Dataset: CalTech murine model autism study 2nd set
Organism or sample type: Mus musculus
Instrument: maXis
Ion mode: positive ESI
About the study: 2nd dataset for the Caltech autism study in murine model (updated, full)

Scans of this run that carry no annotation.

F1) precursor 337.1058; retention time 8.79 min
109.0257;11,
135.0079;9,
174.9788;10,
175.0871;5,
219.0292;3,
227.0813;13,
230.9554;6,
238.9613;7,
240.9475;5,
254.8720;4,
262.3315;14,
263.0077;6,
281.2340;5,
293.0266;10,
295.9922;8,
312.8601;5,
316.8655;5,
321.2404;7,
335.0901;6,
335.1527;4,
335.2242;4,
337.1052;100

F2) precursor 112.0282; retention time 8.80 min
84.0151;8,
86.9743;5,
88.0039;8,
89.0017;8,
93.0201;36,
97.0093;43,
98.0056;15,
99.0211;29,
99.0949;3,
100.0145;17,
103.0243;8,
106.0152;36,
107.0109;7,
109.0184;13,
110.0098;4,
112.0275;100

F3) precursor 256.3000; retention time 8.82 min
130.9987;21,
139.1136;9,
145.0910;15,
149.0148;12,
157.1599;6,
167.0223;10,
168.9573;10,
177.0243;6,
179.1762;9,
184.9857;12,
186.9783;10,
196.9560;10,
202.9971;7,
213.9632;8,
223.0505;26,
237.8895;5,
238.1507;14,
239.0536;8,
256.2995;100

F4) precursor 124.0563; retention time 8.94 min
84.9596;49,
103.0322;100,
115.9645;69

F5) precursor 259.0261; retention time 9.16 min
100.9893;8,
130.9846;6,
131.0030;32,
133.0619;10,
136.0646;7,
148.9754;13,
149.0111;42,
165.1296;8,
166.0172;13,
167.0209;18,
169.0057;8,
184.9898;10,
186.9818;8,
203.0010;33,
219.0794;8,
223.0488;100,
231.1198;12,
240.2798;12,
252.1599;8,
253.9053;11,
253.9277;10,
259.0263;56

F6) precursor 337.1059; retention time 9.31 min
99.9271;14,
144.0940;7,
166.9882;5,
173.1291;7,
184.9885;8,
196.0835;7,
202.8556;5,
217.0786;5,
218.9283;9,
225.0073;5,
262.0364;9,
267.0413;6,
272.9863;7,
278.9706;7,
278.9890;7,
297.0337;7,
307.1351;8,
316.1471;8,
319.2841;5,
332.9314;6,
335.2439;7,
337.1057;100

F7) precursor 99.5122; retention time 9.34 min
76.9330;75,
96.0066;100,
97.0324;93,
98.0063;64

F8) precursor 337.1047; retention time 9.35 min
123.0420;9,
139.0374;18,
140.8170;12,
165.0594;16,
169.0170;9,
184.9902;11,
216.8100;8,
224.9444;13,
249.0101;13,
250.9929;12,
264.9521;9,
274.8723;11,
284.9048;9,
299.8175;14,
308.9095;11,
320.8890;15,
320.9807;11,
330.9805;9,
335.1330;18,
335.2155;10,
335.2481;13,
337.1046;100

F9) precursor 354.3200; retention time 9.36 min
75.0244;27,
118.0335;20,
151.9810;34,
202.9640;36,
204.9984;34,
220.9114;34,
233.9824;24,
242.9039;22,
258.9497;22,
260.9942;31,
280.1154;21,
283.2441;23,
285.0233;29,
329.0748;22,
330.3902;37,
331.3029;38,
331.6775;29,
332.3085;100,
332.9195;26,
336.8478;22,
352.2377;22,
352.3792;27

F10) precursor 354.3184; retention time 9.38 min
117.0721;32,
131.0893;33,
145.1082;33,
149.0997;62,
166.9891;87,
176.9147;45,
208.9733;52,
259.0219;33,
277.9340;42,
279.0054;62,
280.9763;40,
291.9107;28,
294.8461;47,
307.1635;33,
312.8535;48,
331.2619;30,
331.3024;30,
333.2802;57,
333.9643;55,
349.2404;45,
352.2170;30,
354.3146;100

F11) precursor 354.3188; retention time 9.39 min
75.0270;38,
77.0048;56,
97.0420;46,
135.0775;33,
149.0965;41,
160.8646;54,
202.9675;44,
213.1802;57,
223.0445;36,
226.9323;36,
261.0123;39,
263.0121;34,
271.8982;33,
279.0677;33,
290.9376;36,
305.8601;44,
306.1525;34,
313.3045;100,
330.9281;34,
331.3096;79,
331.6507;44,
338.3428;36

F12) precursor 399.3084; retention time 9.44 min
116.9579;8,
134.9983;10,
149.0145;7,
179.1315;8,
187.0066;9,
191.0246;9,
236.1113;8,
253.2233;7,
286.9730;8,
304.8713;8,
306.8926;10,
308.8948;13,
326.2787;9,
329.9474;7,
330.9608;8,
337.1145;12,
341.1936;9,
350.8263;8,
380.3549;10,
380.8577;10,
397.3449;10,
399.3079;100

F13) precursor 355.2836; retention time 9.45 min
75.0246;4,
77.0070;11,
89.0407;7,
113.1332;5,
117.0767;5,
149.0079;5,
184.9939;7,
188.9644;6,
223.0469;4,
243.0390;4,
261.8438;5,
298.3079;5,
313.2969;6,
318.9489;10,
331.2723;7,
331.3043;17,
332.2989;4,
338.2753;5,
340.0078;6,
341.8646;4,
353.2885;5,
355.2816;100

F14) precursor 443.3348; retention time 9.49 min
109.1028;6,
115.0358;6,
119.9568;5,
155.0406;6,
186.9438;5,
221.0210;6,
226.9448;6,
275.9349;7,
277.1756;7,
300.1911;6,
302.9941;8,
306.9171;7,
313.9791;10,
315.9440;6,
318.8228;6,
323.0235;6,
332.0038;8,
340.9399;6,
349.8027;7,
377.0009;7,
406.9807;6,
443.3351;100

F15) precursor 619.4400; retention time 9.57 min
178.1193;4,
244.9124;4,
245.9389;4,
246.9155;4,
284.2207;4,
287.9502;9,
326.0886;7,
331.9539;5,
377.2587;4,
422.9170;4,
429.4070;4,
442.8709;5,
457.9709;4,
462.9047;4,
472.8577;4,
477.9935;4,
532.8745;5,
540.0124;7,
546.1074;4,
558.0121;5,
585.0569;6,
619.4424;100

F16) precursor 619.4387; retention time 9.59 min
131.0053;4,
201.0799;4,
243.9392;5,
287.9420;5,
289.9401;5,
290.9288;5,
291.9662;4,
331.9407;5,
349.9692;5,
351.9603;6,
360.8846;4,
383.0285;4,
432.9983;5,
476.0033;5,
477.9936;6,
490.3877;4,
501.5550;4,
511.5156;5,
533.1867;4,
537.2554;5,
540.0148;6,
619.4377;100

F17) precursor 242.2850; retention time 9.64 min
85.1009;95,
153.0058;53,
157.1230;45,
170.9868;100,
179.9784;58,
187.0296;66,
192.0580;68,
203.0029;32,
203.1347;58,
212.9426;74,
219.8905;42,
219.9253;79,
220.9070;55,
233.9000;82

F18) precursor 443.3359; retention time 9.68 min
136.9543;7,
196.1446;5,
201.0833;9,
218.0336;5,
228.9609;8,
233.0440;7,
242.8617;5,
260.8536;5,
297.8918;5,
306.1928;8,
310.9111;6,
317.1853;5,
364.7900;7,
368.9438;6,
386.2643;11,
388.4071;5,
395.1807;5,
399.3749;7,
412.4087;5,
420.9838;5,
429.7535;6,
443.3372;100

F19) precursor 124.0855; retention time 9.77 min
106.0295;19,
114.9788;15,
115.9653;29,
124.0876;100

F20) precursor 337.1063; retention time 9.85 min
102.0554;10,
115.0359;7,
119.9596;8,
140.8990;10,
184.9533;9,
186.9897;11,
206.9255;8,
233.9344;10,
234.9272;16,
239.0056;7,
243.9549;10,
244.1130;7,
245.0018;8,
248.8827;10,
256.8893;8,
262.9993;6,
266.9474;8,
276.9189;8,
278.2465;7,
319.2225;9,
335.1098;12,
337.1027;100

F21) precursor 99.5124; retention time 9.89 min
88.0040;37,
96.9952;47,
97.5110;37,
99.5126;100

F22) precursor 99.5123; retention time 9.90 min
88.0015;42,
97.0098;61,
97.5095;68,
98.0074;51,
99.5160;100

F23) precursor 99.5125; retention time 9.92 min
97.0093;100,
98.0076;42,
99.5112;60

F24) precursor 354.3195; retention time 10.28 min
90.0406;10,
95.0137;12,
99.0612;21,
121.0692;18,
125.0791;12,
133.0897;15,
135.0860;10,
138.0107;15,
147.0843;31,
153.0972;16,
155.1416;10,
215.0566;10,
251.2749;10,
302.9660;12,
313.2953;19,
330.8792;16,
331.3010;100,
332.3037;43,
333.3065;16,
334.3220;12,
352.2089;14,
354.3199;92

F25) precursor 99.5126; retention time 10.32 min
88.0029;40,
97.0097;100

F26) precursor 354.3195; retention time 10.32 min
77.0054;12,
78.9990;9,
99.0509;10,
107.0521;11,
115.0344;11,
117.0731;21,
123.0666;11,
125.1326;9,
135.0889;9,
140.0576;10,
166.9877;10,
184.9506;10,
239.2385;10,
261.2261;11,
263.2301;15,
264.9083;9,
283.2465;11,
313.2885;15,
331.3005;55,
332.3060;10,
349.3094;21,
354.3233;100

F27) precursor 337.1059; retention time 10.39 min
133.0838;6,
142.8861;7,
163.9149;6,
168.9277;6,
170.9057;10,
202.8978;6,
210.0775;7,
218.9274;7,
221.8938;6,
236.9435;7,
240.8735;6,
249.0989;8,
259.1180;10,
263.1949;6,
264.8702;7,
266.8832;10,
270.9448;8,
276.9301;10,
307.9630;10,
313.8532;7,
315.8720;10,
337.1037;100

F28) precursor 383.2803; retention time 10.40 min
80.9482;94,
143.0072;84,
143.0856;59,
178.8977;72,
218.0297;81,
264.8932;59,
278.8551;62,
292.9368;62,
296.9338;66,
302.9274;81,
308.8199;56,
311.2000;59,
326.3006;50,
331.2772;69,
335.9856;81,
340.9460;100,
343.2565;72,
359.1952;56,
366.4112;62,
377.8803;47,
380.9795;56,
381.3266;53

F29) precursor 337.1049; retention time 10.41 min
116.9722;9,
124.0629;8,
141.1456;8,
169.0518;8,
175.9121;8,
203.8827;8,
218.8890;8,
223.8937;8,
235.1386;10,
236.8984;6,
250.8966;10,
257.8848;7,
262.8867;7,
282.1167;10,
291.2680;12,
294.9013;12,
295.9062;12,
299.9033;8,
303.1445;7,
309.1660;8,
334.9204;8,
337.1055;100

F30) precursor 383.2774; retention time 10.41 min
117.0764;9,
186.8815;10,
270.8897;4,
272.9868;9,
280.9252;9,
302.8171;7,
313.7392;7,
319.9892;7,
323.2661;8,
336.3209;11,
339.3475;18,
355.8153;9,
360.8769;7,
381.2744;12,
381.3369;8,
383.2740;100

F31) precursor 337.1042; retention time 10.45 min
121.0133;7,
166.9693;7,
173.1588;6,
191.8961;5,
192.8848;9,
197.9712;8,
202.9957;10,
203.8799;6,
246.9924;5,
264.9452;4,
264.9825;6,
275.0966;8,
283.9016;7,
291.2560;6,
294.9151;14,
298.2165;8,
318.8129;3,
327.9114;9,
334.9468;6,
335.2652;6,
337.1063;100

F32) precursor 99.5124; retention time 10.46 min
88.0035;43,
97.0090;100,
97.0292;23,
98.0046;16

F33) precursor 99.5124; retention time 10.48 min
83.0872;13,
87.0083;15,
88.0040;44,
92.9481;21,
97.0095;100,
98.0072;42

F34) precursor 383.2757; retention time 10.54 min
121.0745;9,
128.1047;4,
149.0979;10,
198.9576;8,
212.8297;5,
228.8963;8,
230.1052;10,
277.1934;10,
325.9290;7,
326.3457;10,
333.9371;14,
343.8201;11,
347.1734;7,
367.0112;7,
375.2791;11,
376.7775;13,
381.3025;5,
383.2779;100

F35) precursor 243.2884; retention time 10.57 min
84.0823;13,
97.1005;20,
98.1004;12,
138.9852;17,
161.1697;9,
201.9106;15,
212.8787;25,
218.9118;23,
228.9123;25,
235.8915;18,
243.2866;100

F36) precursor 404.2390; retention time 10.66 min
79.0518;8,
119.0860;23,
148.1019;11,
161.0119;7,
162.9032;9,
174.9913;7,
236.9365;10,
292.9524;9,
299.8511;8,
305.9129;10,
318.8166;8,
337.1690;7,
349.1942;8,
364.8231;7,
374.1837;7,
381.2013;7,
388.2010;20,
389.2171;11,
390.2154;7,
391.1436;7,
401.2189;7,
404.2403;100

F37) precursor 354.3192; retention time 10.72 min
75.0285;14,
76.0209;18,
77.0042;15,
99.0608;30,
113.0811;12,
115.9649;13,
117.0728;15,
148.0918;12,
176.9942;14,
193.1581;11,
195.0810;10,
246.9397;13,
253.0109;13,
295.2855;13,
313.2020;11,
313.2805;22,
331.3011;81,
332.3053;28,
333.3342;15,
335.1958;10,
349.3209;26,
354.3177;100

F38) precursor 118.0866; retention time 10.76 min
116.9676;6,
117.0773;4,
117.9590;11,
118.0862;100,
118.1082;2

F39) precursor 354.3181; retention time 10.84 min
77.0055;18,
78.0031;8,
83.0882;8,
89.0378;9,
94.0351;9,
95.0163;11,
117.0732;9,
119.0699;8,
131.0883;25,
145.1073;11,
147.0839;8,
149.0992;8,
157.1031;9,
222.0488;9,
246.2218;8,
292.2487;9,
313.2878;28,
331.3014;100,
332.3003;29,
333.3089;19,
351.7524;10,
354.3217;88

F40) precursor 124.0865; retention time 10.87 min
115.9630;34,
124.0869;100

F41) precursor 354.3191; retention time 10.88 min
77.0030;17,
79.0218;6,
89.0410;6,
93.0371;7,
94.0807;6,
115.0558;5,
117.0728;34,
165.0931;7,
251.0166;6,
252.2791;6,
256.9119;6,
313.2811;9,
320.1879;6,
322.1321;5,
329.2902;13,
331.3029;100,
332.3071;8,
332.3480;9,
340.4066;6,
349.3174;19,
349.8432;6,
354.3181;99

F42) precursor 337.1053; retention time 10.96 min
157.0583;9,
185.0105;6,
192.0718;6,
204.8776;7,
218.8637;8,
226.9308;7,
259.8814;9,
262.2256;8,
294.9039;22,
309.8963;7,
312.9117;6,
315.1952;14,
335.2185;9,
335.2561;7,
337.1031;100

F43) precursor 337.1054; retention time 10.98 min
162.9072;7,
164.8692;7,
170.8672;7,
205.1044;8,
213.8650;7,
217.0258;12,
252.1392;8,
262.0024;5,
291.8861;5,
294.8850;8,
311.8643;5,
312.9218;8,
332.8257;4,
337.1039;100

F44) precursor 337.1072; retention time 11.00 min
83.0863;13,
115.0370;13,
120.9236;16,
193.0176;12,
197.8936;10,
203.8782;7,
208.0602;14,
217.8715;6,
219.8967;8,
234.9458;8,
238.8768;9,
238.9130;10,
294.9056;13,
295.8622;11,
303.6736;12,
304.3137;13,
310.8416;15,
314.8942;14,
319.2215;7,
321.9040;10,
335.1423;9,
337.1029;100

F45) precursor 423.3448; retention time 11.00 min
137.0393;6,
184.9952;5,
185.9905;4,
206.9162;6,
208.9768;5,
219.0283;5,
284.8207;12,
322.1433;5,
345.1967;7,
357.8059;5,
367.1831;5,
377.3440;5,
379.3036;8,
380.3360;3,
386.9379;6,
400.0164;7,
403.8258;8,
405.2701;4,
421.2280;6,
421.2945;4,
423.3498;100

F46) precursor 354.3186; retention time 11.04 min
75.0261;26,
79.0171;9,
81.0192;9,
85.1015;9,
93.0349;9,
105.0372;12,
115.9649;9,
117.0735;32,
121.0720;10,
131.0893;45,
147.0828;14,
161.1253;9,
294.0245;10,
299.0588;10,
311.9326;11,
313.2937;14,
313.8647;9,
331.3028;100,
332.3088;28,
349.3154;15,
351.8290;13,
354.3186;69

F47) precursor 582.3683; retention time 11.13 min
87.0419;4,
90.9759;3,
95.0189;4,
190.8965;2,
195.1555;3,
200.1173;3,
203.1259;3,
204.1379;4,
238.0603;3,
287.1858;2,
308.8598;3,
458.3059;2,
519.3056;3,
523.7709;4,
538.7325;2,
546.4231;3,
559.2857;2,
559.8271;2,
579.8812;4,
580.3967;7,
580.7286;3,
582.3671;100

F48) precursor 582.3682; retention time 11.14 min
81.0293;3,
87.0433;8,
166.9797;2,
195.9204;3,
203.0926;3,
255.1613;4,
261.1737;2,
287.1774;3,
302.8302;2,
319.2335;2,
348.7556;3,
368.8074;3,
504.8458;3,
519.6243;2,
524.8560;4,
528.3736;3,
530.3324;2,
542.2068;2,
560.3730;3,
579.7992;2,
579.8859;7,
582.3699;100

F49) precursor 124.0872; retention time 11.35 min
89.0243;8,
106.9608;5,
115.9637;5,
124.0853;100

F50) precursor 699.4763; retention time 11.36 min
117.0923;4,
168.9828;2,
186.1278;2,
190.9017;2,
215.1497;4,
264.1773;3,
291.2164;3,
297.0769;2,
366.2590;3,
416.7104;2,
425.6765;2,
508.7105;2,
534.3597;2,
534.5994;2,
549.1671;2,
589.8304;3,
621.4197;2,
622.6185;3,
650.4500;3,
697.0009;5,
697.4985;3,
699.4782;100

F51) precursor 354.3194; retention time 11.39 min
75.0217;10,
76.0244;8,
93.0390;10,
95.0187;17,
99.0654;9,
117.0738;26,
129.0773;8,
131.0888;35,
132.0897;12,
153.0918;9,
184.9513;9,
201.8567;8,
218.8437;11,
253.2957;8,
276.2488;8,
308.9026;16,
313.2895;36,
313.3239;13,
326.0687;8,
331.3039;100,
332.3046;31,
354.3200;70

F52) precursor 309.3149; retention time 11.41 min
81.0683;12,
95.0837;15,
111.1203;12,
165.8072;9,
168.8692;10,
172.0511;9,
192.1706;9,
196.9065;8,
200.8674;17,
239.2373;16,
240.8699;12,
243.9228;7,
258.2533;13,
262.1136;9,
270.2787;82,
271.2797;8,
277.9214;12,
307.0125;5,
309.3157;100

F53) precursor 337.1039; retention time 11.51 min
80.9425;8,
95.0856;6,
164.9070;8,
190.8869;5,
191.1278;5,
216.8812;10,
256.8910;6,
266.8824;5,
288.8802;9,
294.9022;7,
298.1743;11,
298.3118;88,
299.3163;17,
313.0555;10,
313.9234;10,
314.9125;7,
319.2226;5,
324.2565;7,
335.1788;5,
335.2197;6,
335.2711;7,
337.1044;100

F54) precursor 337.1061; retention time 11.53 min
98.9616;5,
107.9648;2,
123.1211;5,
165.8795;5,
176.0954;4,
182.8871;3,
184.8856;4,
185.8924;2,
203.1271;3,
207.1333;3,
228.8847;4,
246.9007;3,
264.8936;3,
276.9904;3,
295.9000;3,
298.2659;8,
298.3121;100,
299.3139;11,
303.3157;5,
335.1884;6,
335.2728;3,
337.1043;52

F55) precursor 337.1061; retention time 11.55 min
117.9844;5,
207.1338;5,
208.8700;4,
226.8859;3,
228.8967;4,
271.2086;3,
296.3072;4,
298.1645;5,
298.2698;7,
298.3114;100,
299.3163;10,
302.2646;4,
308.9015;3,
314.8474;5,
317.3139;4,
335.2230;4,
337.1048;32

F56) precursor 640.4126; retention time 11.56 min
81.0313;8,
87.0424;10,
121.0179;2,
176.0319;2,
226.1122;2,
233.1766;2,
258.1649;2,
286.8582;2,
292.8380;2,
297.1693;2,
305.1093;2,
391.3116;4,
556.1812;3,
584.5870;2,
596.3186;2,
614.5807;2,
618.9242;2,
631.9431;2,
637.9388;11,
638.4249;7,
638.4713;4,
640.4108;100

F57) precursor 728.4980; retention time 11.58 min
117.0911;2,
184.0738;4,
200.1247;2,
235.2103;2,
245.0531;2,
274.9435;2,
331.2114;2,
369.7557;2,
505.3675;2,
606.6188;2,
640.9146;2,
647.4000;2,
717.5102;2,
720.9155;2,
725.1487;4,
725.8671;2,
726.0244;9,
726.0901;2,
726.1753;2,
726.5298;6,
726.6498;3,
728.4993;100

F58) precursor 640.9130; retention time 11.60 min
87.0442;14,
139.0658;4,
145.0893;3,
153.0045;4,
159.0258;4,
175.1049;5,
229.1374;4,
262.1778;4,
316.0916;3,
325.7168;5,
357.1992;6,
473.2698;4,
497.1091;4,
537.3341;4,
589.3675;5,
604.7107;3,
617.3977;11,
637.9354;21,
638.4275;17,
638.9224;6,
639.3296;4,
640.9126;100

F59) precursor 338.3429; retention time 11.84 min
82.0695;50,
83.0861;93,
109.1004;57,
125.0937;48,
135.1246;75,
153.1705;43,
157.0499;70,
163.1460;39,
168.8693;39,
240.2296;45,
254.2820;100,
268.2700;48,
273.7261;98,
276.8024;48,
280.2670;70,
282.2898;45,
284.2933;45,
298.3141;75,
314.9154;55,
315.2435;66,
318.7407;43,
318.9208;68

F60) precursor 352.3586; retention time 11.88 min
80.9536;12,
82.0266;11,
100.0739;6,
114.0902;9,
153.9352;6,
157.1006;7,
213.0108;6,
226.9527;9,
278.8624;9,
310.9313;10,
350.1678;7,
352.3616;100
